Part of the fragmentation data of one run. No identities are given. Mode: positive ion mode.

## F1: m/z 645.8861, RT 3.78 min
87.042/0.10 89.059/0.53 103.037/0.10 124.084/0.06 133.085/0.65 134.087/0.07 146.097/0.08 147.065/0.05 160.045/0.06 166.091/0.05 177.113/0.25 193.051/0.07 199.129/0.08 210.117/0.07 221.137/0.31 261.135/0.06 265.160/0.09 284.191/0.08 295.676/0.06 318.206/0.05 320.181/0.06 397.245/0.10 507.274/0.07 526.274/0.05 593.839/0.10 626.397/0.06 634.894/0.17 635.398/0.14 637.371/0.24 637.870/0.10 638.381/0.08 643.342/0.05 643.410/0.25 643.913/0.18 644.008/0.12 645.888/1.00

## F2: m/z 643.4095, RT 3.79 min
89.059/1.00 103.077/0.14 121.049/0.09 133.085/0.86 134.085/0.11 144.075/0.12 155.102/0.17 164.105/0.09 166.091/0.25 174.057/0.09 177.110/0.44 178.116/0.22 188.103/0.25 244.160/0.09 245.141/0.10 254.144/0.13 269.118/0.12 298.174/0.09 309.192/0.10 353.217/0.13 376.220/0.09 460.242/0.09 463.233/0.09 472.021/0.10 531.351/0.10 634.900/0.52 635.405/0.15 635.905/0.15 637.378/0.60 637.856/0.21 638.388/0.11 641.339/0.09 643.415/0.48

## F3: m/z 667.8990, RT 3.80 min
80.052/0.06 87.046/0.05 89.059/0.28 131.068/0.07 133.085/0.37 144.078/0.12 146.092/0.07 149.020/0.05 155.099/0.05 160.041/0.05 166.088/0.05 177.111/0.31 188.096/0.04 193.048/0.24 221.140/0.10 232.128/0.11 237.077/0.10 263.142/0.05 276.158/0.06 339.727/0.05 353.226/0.05 381.137/0.04 481.268/0.05 484.284/0.04 507.160/0.06 656.911/0.26 657.412/0.17 657.916/0.05 659.383/0.32 659.880/0.15 660.398/0.07 665.419/0.29 665.918/0.16 667.898/1.00

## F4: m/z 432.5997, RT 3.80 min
80.054/0.10 89.059/1.00 102.068/0.35 106.066/0.09 111.074/0.13 117.087/0.08 124.080/0.24 132.164/0.07 133.085/0.99 146.094/0.23 155.100/0.41 156.098/0.05 160.048/0.06 164.102/0.08 166.094/0.07 168.108/0.16 175.097/0.06 177.078/0.07 177.112/0.37 190.117/0.10 192.115/0.06 199.125/0.07 210.114/0.07 221.137/0.20 243.934/0.07 244.163/0.06 261.115/0.10 265.162/0.06 315.128/0.10 320.124/0.06 324.142/0.05 361.084/0.09 377.656/0.05 413.219/0.05 430.064/0.07 431.056/0.07

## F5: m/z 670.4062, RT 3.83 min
80.053/0.16 87.043/0.20 89.059/1.00 103.038/0.14 105.039/0.07 117.089/0.22 133.086/0.44 155.098/0.10 175.098/0.13 177.113/0.51 188.109/0.09 199.121/0.18 199.141/0.09 221.140/0.40 232.127/0.10 243.147/0.09 245.158/0.09 265.164/0.29 290.094/0.08 299.074/0.08 307.840/0.08 309.185/0.10 331.221/0.10 378.680/0.08 573.351/0.09 599.049/0.11 635.120/0.07 651.326/0.10 659.375/0.09 659.888/0.19 663.890/0.09 667.291/0.07 667.359/0.10 667.898/0.56 668.383/0.36 668.897/0.12

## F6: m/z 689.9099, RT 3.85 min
87.042/0.06 89.058/0.40 124.078/0.09 133.085/1.00 144.075/0.15 146.088/0.06 155.097/0.10 156.088/0.06 159.103/0.11 166.090/0.12 175.095/0.14 177.111/0.25 199.126/0.19 207.120/0.11 221.139/0.26 243.150/0.12 254.143/0.08 261.126/0.06 265.162/0.20 327.204/0.06 351.201/0.07 398.249/0.08 443.663/0.06 445.036/0.07 485.297/0.06 611.322/0.07 664.429/0.08 678.926/0.09 679.430/0.10 679.940/0.11 681.394/0.08 681.896/0.16 687.435/0.31 687.956/0.10 688.302/0.08 689.905/0.34

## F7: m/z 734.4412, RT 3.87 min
87.044/0.10 89.060/0.29 133.085/0.42 144.078/0.09 166.091/0.23 177.112/0.31 180.102/0.11 221.135/0.11 430.719/0.09 438.246/0.09 440.255/0.09 471.822/0.10 500.107/0.10 516.236/0.08 559.863/0.10 572.623/0.08 590.057/0.08 701.383/0.10 722.670/0.09 722.931/0.10 723.454/0.17 723.949/0.10 725.419/0.25 725.946/0.22 726.436/0.14 726.488/0.09 726.873/0.08 730.900/0.09 731.311/0.11 731.452/0.30 731.958/0.38 732.143/0.10 732.378/0.12 732.474/0.09 734.437/1.00

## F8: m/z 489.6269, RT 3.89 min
80.054/0.19 87.929/0.05 89.059/1.00 90.061/0.10 102.067/0.22 111.076/0.13 113.059/0.11 124.081/0.45 133.063/0.06 133.086/0.95 134.090/0.12 142.090/0.08 144.077/0.26 144.982/0.08 146.094/0.33 154.963/0.06 155.101/0.31 166.089/0.32 168.106/0.12 177.112/0.81 188.105/0.11 199.126/0.44 208.005/0.07 210.122/0.07 220.971/0.08 221.104/0.05 221.135/0.25 226.067/0.08 232.128/0.10 243.148/0.10 249.110/0.05 265.102/0.08 265.161/0.05 283.188/0.15 290.844/0.06 327.201/0.06

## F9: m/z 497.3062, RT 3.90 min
80.054/0.27 87.043/0.15 89.059/0.99 90.063/0.09 102.067/0.23 111.073/0.06 124.079/0.30 131.068/0.06 133.085/1.00 144.077/0.23 146.095/0.08 155.098/0.27 166.090/0.32 177.112/0.64 188.103/0.28 198.963/0.08 210.117/0.11 215.125/0.07 221.135/0.24 232.132/0.18 235.794/0.06 239.120/0.05 242.951/0.10 243.152/0.22 254.142/0.16 276.164/0.06 287.178/0.08 298.173/0.06 371.073/0.13 393.203/0.07 397.251/0.10 404.077/0.06 476.259/0.06 481.241/0.05 494.182/0.07 495.170/0.09

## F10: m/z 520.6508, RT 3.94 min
80.054/0.21 87.045/0.13 89.059/1.00 90.061/0.04 102.067/0.27 103.039/0.04 107.071/0.06 124.081/0.42 133.085/1.00 144.074/0.11 146.093/0.23 155.099/0.61 157.080/0.04 164.104/0.06 166.092/0.07 168.109/0.12 175.096/0.08 177.111/0.71 178.121/0.04 181.093/0.04 188.105/0.03 199.125/0.28 210.116/0.05 221.139/0.23 232.128/0.05 243.150/0.07 244.159/0.03 254.144/0.04 265.167/0.04 283.177/0.05 287.146/0.05 309.197/0.05 349.884/0.04 403.201/0.04 464.267/0.05 481.255/0.03

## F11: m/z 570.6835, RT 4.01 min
80.055/0.11 87.042/0.11 89.060/0.39 102.069/0.12 115.074/0.09 124.081/0.10 133.085/0.96 146.093/0.26 155.099/0.20 166.091/0.25 177.110/1.00 188.102/0.24 195.124/0.14 199.129/0.20 213.795/0.06 221.142/0.30 235.809/0.06 243.148/0.21 254.140/0.09 255.094/0.06 265.163/0.14 279.822/0.06 283.176/0.06 320.177/0.07 343.202/0.07 345.173/0.06 353.221/0.08 393.204/0.06 419.229/0.07 429.216/0.06 452.279/0.06 516.191/0.06 520.314/0.08 563.681/0.07 568.196/0.08 569.001/0.12

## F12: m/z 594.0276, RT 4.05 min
80.055/0.08 89.059/0.78 102.067/0.20 124.080/0.26 133.085/1.00 134.088/0.08 144.075/0.08 146.093/0.18 155.098/0.40 164.105/0.09 166.093/0.22 168.105/0.08 175.098/0.17 177.112/0.76 178.114/0.13 188.103/0.22 199.124/0.31 207.123/0.08 210.119/0.08 221.136/0.63 232.141/0.10 243.153/0.23 265.165/0.17 266.096/0.25 276.156/0.11 278.099/0.09 292.116/0.20 308.141/0.23 396.160/0.11 456.217/0.46 457.216/0.16 482.200/0.22 591.116/0.10 591.249/0.83 591.311/0.16 592.252/0.19

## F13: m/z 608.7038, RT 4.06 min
80.056/0.09 87.043/0.13 89.059/0.74 102.068/0.15 113.060/0.06 124.078/0.17 133.087/1.00 134.087/0.05 144.077/0.05 146.095/0.07 155.099/0.34 165.075/0.07 166.091/0.05 168.108/0.08 175.095/0.10 177.111/0.62 178.118/0.06 180.101/0.43 181.104/0.07 188.100/0.05 199.128/0.28 219.123/0.06 221.138/0.44 243.152/0.11 254.146/0.10 265.166/0.12 277.821/0.04 298.169/0.10 303.167/0.31 304.170/0.11 447.246/0.05 484.244/0.08 586.226/0.05 605.382/0.10 606.329/0.08 607.019/0.05

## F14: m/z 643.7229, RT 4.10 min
87.042/0.13 89.059/0.36 90.064/0.14 102.067/0.15 124.081/0.29 131.071/0.17 133.087/1.00 134.087/0.12 144.074/0.12 155.100/0.14 166.091/0.29 177.111/0.24 179.098/0.12 188.104/0.27 190.109/0.16 199.095/0.09 213.162/0.12 221.139/0.17 235.816/0.10 243.167/0.11 253.039/0.13 254.145/0.11 278.191/0.14 285.131/0.10 307.855/0.10 337.249/0.13 412.287/0.21 413.286/0.10 417.244/0.13 430.310/0.12 448.312/0.09 466.325/0.25 474.068/0.10 523.270/0.10 572.650/0.09 638.369/0.12

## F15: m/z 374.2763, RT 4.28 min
93.070/0.04 107.086/0.04 121.103/0.04 127.078/0.04 133.102/0.13 135.118/0.04 143.088/0.11 145.101/0.10 147.115/0.07 159.115/0.07 160.118/0.05 161.131/0.04 173.133/0.04 175.147/0.05 185.132/0.07 187.150/0.04 199.146/0.10 201.161/0.07 203.139/0.04 213.159/0.03 215.179/0.09 216.181/0.04 227.161/0.04 243.167/0.03 245.158/0.05 247.168/0.03 261.190/0.07 309.258/0.32 310.260/0.08 319.238/0.04 320.248/0.05 337.251/0.14 338.245/0.03 355.263/1.00 356.267/0.27 357.270/0.04

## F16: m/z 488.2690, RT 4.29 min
80.055/0.07 147.119/0.06 149.131/0.10 155.079/0.06 162.997/0.06 168.108/0.08 175.097/0.07 187.147/0.09 199.151/0.09 201.162/0.14 213.166/0.15 215.123/0.06 215.181/0.10 226.167/0.08 233.190/0.06 245.166/0.07 247.111/0.06 247.155/0.08 258.147/0.06 309.258/0.39 337.252/0.17 338.253/0.07 355.224/0.08 355.265/0.92 356.267/0.14 364.105/0.07 373.272/1.00 374.278/0.35 375.274/0.06 390.214/0.06 390.296/0.10 391.317/0.09 395.276/0.07 458.168/0.08 469.341/0.06 485.207/0.07

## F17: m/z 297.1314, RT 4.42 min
83.009/0.08 95.085/0.06 96.089/0.08 107.083/0.07 116.080/0.12 119.087/0.05 125.013/0.08 139.035/0.06 152.956/0.07 155.107/0.07 168.999/0.05 183.114/0.07 195.008/0.06 204.036/0.09 215.037/0.08 228.145/0.07 235.169/0.09 237.107/0.10 241.102/0.06 246.178/0.09 261.151/0.06 270.897/0.06 285.152/0.09 295.145/0.13 295.335/0.05 297.133/1.00

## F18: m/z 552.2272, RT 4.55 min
89.061/0.21 102.067/0.14 124.082/0.09 133.079/0.08 133.898/0.09 136.921/0.11 146.051/0.08 166.091/0.08 175.155/0.07 177.107/0.13 190.118/0.07 201.068/0.07 221.135/0.08 222.134/0.11 249.142/0.08 324.142/0.07 330.176/0.09 357.295/0.08 395.159/0.07 395.226/0.29 396.220/0.09 410.187/0.08 413.239/0.22 414.238/0.12 431.250/0.17 493.198/0.17 505.034/0.08 511.206/0.31 512.210/0.07 518.280/0.08 529.212/1.00 530.219/0.19 531.216/0.10 533.189/0.07 547.233/0.11 548.234/0.09

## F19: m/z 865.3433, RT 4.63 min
89.061/0.16 121.099/0.07 129.072/0.12 149.131/0.11 199.123/0.10 205.018/0.12 237.083/0.09 247.159/0.07 252.157/0.11 284.122/0.09 309.171/0.07 317.709/0.07 325.070/0.08 339.278/0.08 352.129/0.09 357.271/0.12 360.078/0.07 386.099/0.15 391.175/0.07 394.199/0.11 395.973/0.07 397.274/0.25 449.260/0.07 469.270/0.10 495.132/0.14 558.237/0.09 570.132/0.08 604.309/0.08 607.214/0.12 629.787/0.07 748.296/0.11 766.788/0.10 768.589/0.08 862.788/0.07 862.997/0.07 865.339/1.00

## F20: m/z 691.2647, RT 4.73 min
89.061/0.09 124.081/0.09 133.085/0.07 146.093/0.03 177.109/0.06 238.101/0.05 243.142/0.04 292.150/0.04 306.125/0.06 307.134/0.06 319.178/0.04 320.138/0.08 338.154/0.26 339.156/0.08 380.201/0.76 381.206/0.24 382.208/0.04 406.181/0.41 407.182/0.10 515.156/0.05 515.234/1.00 516.234/0.38 517.233/0.05 691.266/0.21

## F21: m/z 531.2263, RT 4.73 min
80.056/0.07 89.059/0.17 102.063/0.07 113.966/0.07 133.083/0.09 146.090/0.06 168.108/0.10 177.112/0.13 187.148/0.06 238.103/0.05 244.121/0.06 250.104/0.28 251.116/0.05 266.103/0.06 276.121/0.14 280.232/0.06 291.118/0.06 294.818/0.07 308.152/0.08 315.031/0.07 330.203/0.07 333.080/0.05 336.140/0.18 354.152/0.19 355.265/0.10 362.120/0.08 372.237/0.06 378.190/0.13 380.136/0.08 396.196/1.00 397.199/0.29 422.172/0.12 435.402/0.05 527.198/0.06 529.314/0.07 531.229/0.74

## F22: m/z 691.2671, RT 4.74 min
124.079/0.04 133.084/0.05 166.090/0.04 177.112/0.05 238.101/0.06 276.122/0.04 306.130/0.05 320.142/0.17 321.144/0.04 338.155/0.29 339.153/0.08 346.122/0.06 378.192/0.03 380.201/0.77 381.204/0.22 382.206/0.04 406.181/0.76 407.184/0.13 408.184/0.03 515.234/1.00 516.240/0.39 517.238/0.08 691.262/0.21

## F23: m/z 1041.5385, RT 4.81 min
115.078/0.09 133.066/0.07 143.087/0.09 177.131/0.14 299.138/0.12 303.354/0.07 333.197/0.08 346.148/0.08 347.100/0.08 358.270/0.12 370.111/0.12 407.123/0.07 411.231/0.09 451.201/0.09 452.225/0.09 459.369/0.09 463.272/0.08 478.171/0.08 481.681/0.17 510.180/0.13 567.331/0.11 599.092/0.09 629.720/0.09 631.362/0.08 633.251/1.00 634.247/0.33 639.339/0.10 670.257/0.07 679.344/0.07 805.313/0.08 938.911/0.07 980.211/0.08 1007.660/0.12 1010.889/0.10 1019.085/0.09 1038.392/0.07

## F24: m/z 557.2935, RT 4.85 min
101.073/0.06 117.087/0.04 127.010/0.05 134.105/0.04 147.114/0.04 151.096/0.05 164.919/0.06 168.087/0.04 175.143/0.05 177.114/0.04 195.135/0.05 199.125/0.04 221.137/0.05 229.173/0.05 237.151/0.05 243.096/0.04 250.102/0.10 285.124/0.04 299.274/0.04 302.136/0.05 338.658/0.05 357.275/0.11 358.278/0.05 381.173/0.07 409.027/0.05 422.219/0.09 424.231/0.04 433.264/0.04 436.221/0.05 439.151/0.05 448.194/0.05 453.759/0.04 477.682/0.04 511.247/0.04 555.300/0.07 557.289/1.00

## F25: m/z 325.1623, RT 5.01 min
80.060/0.06 95.084/0.06 98.978/0.08 116.985/0.03 131.077/0.05 133.065/0.04 133.098/0.03 141.097/0.04 147.122/0.08 148.925/0.04 151.111/0.05 174.989/0.04 177.112/0.04 183.135/0.03 193.010/0.05 203.148/0.03 205.123/0.08 226.075/0.05 237.012/0.03 257.055/0.03 265.139/0.15 278.990/0.04 300.910/0.04 307.190/0.04 309.212/0.04 314.155/0.05 318.879/0.06 323.188/0.12 323.270/0.06 325.164/1.00

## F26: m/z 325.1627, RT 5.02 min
81.067/0.05 86.097/0.04 98.979/0.06 121.104/0.06 126.161/0.06 131.068/0.05 131.941/0.04 151.073/0.03 203.141/0.04 205.122/0.06 229.162/0.04 244.210/0.04 247.238/0.06 251.011/0.06 265.141/0.09 294.158/0.03 305.204/0.05 308.174/0.10 323.185/0.19 323.219/0.06 323.258/0.04 325.162/1.00

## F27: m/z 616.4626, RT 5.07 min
117.089/0.79 168.001/0.24 175.132/0.23 204.973/0.26 206.967/0.52 212.917/0.44 227.925/0.69 229.918/0.31 233.177/0.52 243.941/0.51 245.935/0.46 246.918/0.55 247.930/0.32 248.913/0.27 248.981/0.23 269.933/0.33 274.930/0.69 287.948/0.22 289.941/0.49 290.929/0.26 307.957/0.38 321.153/0.24 331.955/0.68 332.940/0.36 333.947/0.23 336.957/0.30 351.955/0.23 373.960/0.26 393.975/0.55 455.982/0.51 458.970/0.24 475.990/0.42 477.985/0.23 540.007/0.99 558.011/0.61 616.458/1.00

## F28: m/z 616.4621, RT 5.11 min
117.091/0.50 124.997/0.31 175.131/0.65 185.948/0.37 186.962/0.57 212.914/0.67 227.930/0.52 232.918/0.38 245.934/0.77 246.925/0.71 247.931/0.77 254.924/0.33 263.946/0.29 267.938/0.49 269.939/0.49 269.999/0.31 285.954/0.47 287.946/0.34 289.940/0.29 290.930/0.58 309.955/0.69 321.150/0.52 331.955/0.46 373.975/0.32 393.973/1.00 413.975/0.67 415.969/0.44 455.978/0.37 477.986/0.52 540.001/0.66 558.018/0.70 599.420/0.28 600.435/0.29 613.267/0.32 614.290/0.34 616.469/0.63

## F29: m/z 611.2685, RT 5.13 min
80.055/0.11 89.055/0.07 133.080/0.08 137.098/0.08 153.074/0.06 186.937/0.09 193.051/0.10 199.126/0.07 203.065/0.09 229.157/0.20 238.073/0.11 249.043/0.07 251.135/0.08 293.175/0.06 311.167/0.16 325.164/0.11 361.175/0.08 381.310/0.08 385.097/0.07 409.148/0.10 413.218/0.07 418.350/0.09 431.209/0.11 435.257/0.06 439.304/0.08 452.802/0.08 462.114/0.06 551.256/0.25 568.987/0.07 577.683/0.09 581.228/0.07 583.613/0.07 586.103/0.07 591.757/0.10 596.250/0.07 611.264/1.00

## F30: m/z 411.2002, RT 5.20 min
81.068/0.05 83.003/0.04 95.083/0.06 104.108/0.06 119.083/0.04 121.099/0.04 122.097/0.06 130.087/0.06 133.102/0.03 149.112/0.06 149.129/0.09 150.137/0.04 154.943/0.05 187.022/0.04 187.146/0.04 221.157/0.05 227.067/0.04 251.975/0.04 291.163/0.07 301.150/0.05 302.284/0.04 313.018/0.04 331.130/0.04 338.055/0.04 349.029/0.04 349.192/0.06 351.177/0.15 351.858/0.06 358.124/0.07 373.136/0.04 375.319/0.04 392.229/0.04 409.052/0.04 409.186/0.07 409.223/0.14 411.201/1.00

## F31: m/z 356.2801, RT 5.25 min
85.028/0.41 129.034/0.03 130.109/0.05 149.126/0.05 171.045/0.04 177.164/0.04 189.159/0.05 197.132/0.06 203.181/0.05 207.105/0.04 238.783/0.05 259.216/0.06 266.033/0.07 268.797/0.03 275.206/0.04 297.189/0.09 308.204/0.04 313.175/0.19 331.034/0.04 331.191/0.07 333.199/0.06 341.250/0.05 345.839/0.06 356.281/1.00

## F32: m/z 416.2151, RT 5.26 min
119.085/1.00 120.089/0.18 135.079/0.10 391.149/0.04

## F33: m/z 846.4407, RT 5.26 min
117.052/0.03 119.084/0.64 120.092/0.09 129.055/0.07 133.070/0.04 135.078/0.28 147.068/0.09 168.986/0.03 199.133/0.04 203.176/0.04 278.779/0.04 281.138/0.07 285.954/0.04 296.116/0.04 303.121/0.07 307.042/0.06 339.217/0.05 341.215/0.04 405.217/0.04 413.213/0.03 415.212/1.00 416.214/0.23 417.221/0.03 432.236/0.28 433.235/0.11 437.194/0.46 454.192/0.04 489.061/0.03 635.777/0.03 648.396/0.03 751.345/0.03 753.351/0.04 782.338/0.03 842.334/0.04 842.518/0.04 844.357/0.06

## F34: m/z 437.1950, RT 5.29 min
105.034/0.04 113.013/0.04 115.075/0.06 147.078/0.05 183.116/0.03 187.020/0.03 189.000/0.03 191.069/0.04 192.137/0.04 213.090/0.06 231.002/0.03 241.961/0.06 242.153/0.04 254.119/0.05 258.990/0.04 273.212/0.03 315.156/0.05 338.134/0.05 351.054/0.04 354.158/0.03 367.082/0.05 369.075/0.03 369.134/0.04 373.132/0.04 377.242/0.05 380.183/0.05 381.222/0.06 387.147/0.03 391.148/0.09 407.106/0.03 408.665/0.03 409.157/0.08 412.143/0.09 413.071/0.04 433.992/0.03 437.194/1.00

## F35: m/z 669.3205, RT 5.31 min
87.043/0.04 91.053/0.04 117.088/0.04 133.089/0.04 162.137/0.03 219.123/0.04 245.217/0.05 288.147/0.04 313.180/0.04 320.146/0.04 322.153/0.04 335.146/0.04 337.161/0.04 353.223/0.05 355.116/0.03 357.104/0.10 357.149/1.00 358.150/0.32 359.147/0.15 375.146/0.06 377.142/0.04 384.346/0.05 391.159/0.03 401.067/0.04 407.279/0.04 419.661/0.05 424.239/0.05 511.244/0.04 514.305/0.04 541.400/0.04 593.280/0.03 610.333/0.03 621.864/0.03 622.020/0.08 623.022/0.03 666.345/0.05

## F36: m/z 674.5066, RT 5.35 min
83.047/0.21 86.066/0.18 115.070/0.15 117.091/0.27 160.042/0.14 175.128/0.19 186.012/0.13 199.011/0.14 218.099/0.13 231.162/0.16 255.060/0.16 255.177/0.30 271.160/0.16 296.211/0.14 320.141/0.15 343.130/0.55 357.147/0.64 359.098/0.15 359.157/0.34 375.153/0.18 394.172/0.15 397.177/0.14 405.168/0.15 433.190/0.20 481.336/0.24 503.370/0.14 535.275/0.17 541.023/0.16 557.239/0.15 580.242/0.17 646.312/0.18 658.481/0.37 659.494/0.15 669.897/0.15 672.313/0.16 674.510/1.00

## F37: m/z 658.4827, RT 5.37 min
117.090/1.00 118.101/0.08 124.078/0.07 133.082/0.08 159.142/0.10 161.094/0.12 174.116/0.10 175.132/0.69 176.137/0.13 185.099/0.07 206.123/0.09 233.173/0.24 291.209/0.17 321.249/0.09 335.166/0.07 343.140/0.21 349.253/0.12 357.151/0.21 370.305/0.07 392.205/0.08 407.289/0.08 408.298/0.10 462.351/0.08 523.384/0.06 535.300/0.07 541.385/0.07 554.584/0.06 571.260/0.07 581.435/0.08 595.328/0.06 616.185/0.06 623.981/0.07 628.396/0.08 641.456/0.08 655.319/0.09 656.352/0.07

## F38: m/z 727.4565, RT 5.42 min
129.064/0.04 145.125/0.05 147.045/0.05 161.133/0.08 163.134/0.05 196.126/0.04 207.111/0.05 225.164/0.04 229.101/0.06 266.206/0.05 335.159/0.06 339.165/0.04 340.264/0.06 357.281/0.19 358.286/0.08 399.193/0.05 407.228/0.04 415.282/1.00 416.285/0.23 433.286/0.09 434.291/0.14 481.264/0.04 485.243/0.04 595.272/0.06 604.270/0.07 634.095/0.07 665.316/0.10 667.284/0.07 668.298/0.06 680.808/0.05 691.069/0.05 699.692/0.06 717.335/0.05 725.318/0.15 725.481/0.09 725.925/0.04

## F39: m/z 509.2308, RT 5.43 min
111.123/0.08 133.087/0.10 151.071/0.11 175.112/0.07 179.109/0.16 187.114/0.07 215.137/0.06 232.179/0.08 237.112/0.06 243.107/0.07 269.112/0.06 315.178/0.06 330.205/0.10 338.171/0.07 352.139/0.08 361.194/0.07 367.734/0.06 380.110/0.10 384.126/0.06 389.187/0.18 390.193/0.12 406.160/0.06 419.194/0.09 433.298/0.07 448.219/0.07 448.320/0.07 449.229/0.22 450.156/0.06 463.162/0.09 469.112/0.07 471.178/0.06 473.231/0.06 485.200/0.06 491.727/0.07 507.279/0.16 509.236/1.00

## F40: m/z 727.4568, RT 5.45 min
357.281/0.09 358.276/0.04 415.283/1.00 416.289/0.28 433.291/0.13 434.297/0.05 724.316/0.04 725.341/0.08

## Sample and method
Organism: Homo sapiens
Instrument: maXis impact HD
Run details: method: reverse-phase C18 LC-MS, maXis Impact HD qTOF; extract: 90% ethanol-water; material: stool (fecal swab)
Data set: American Gut Phase 1 - Metabolomics
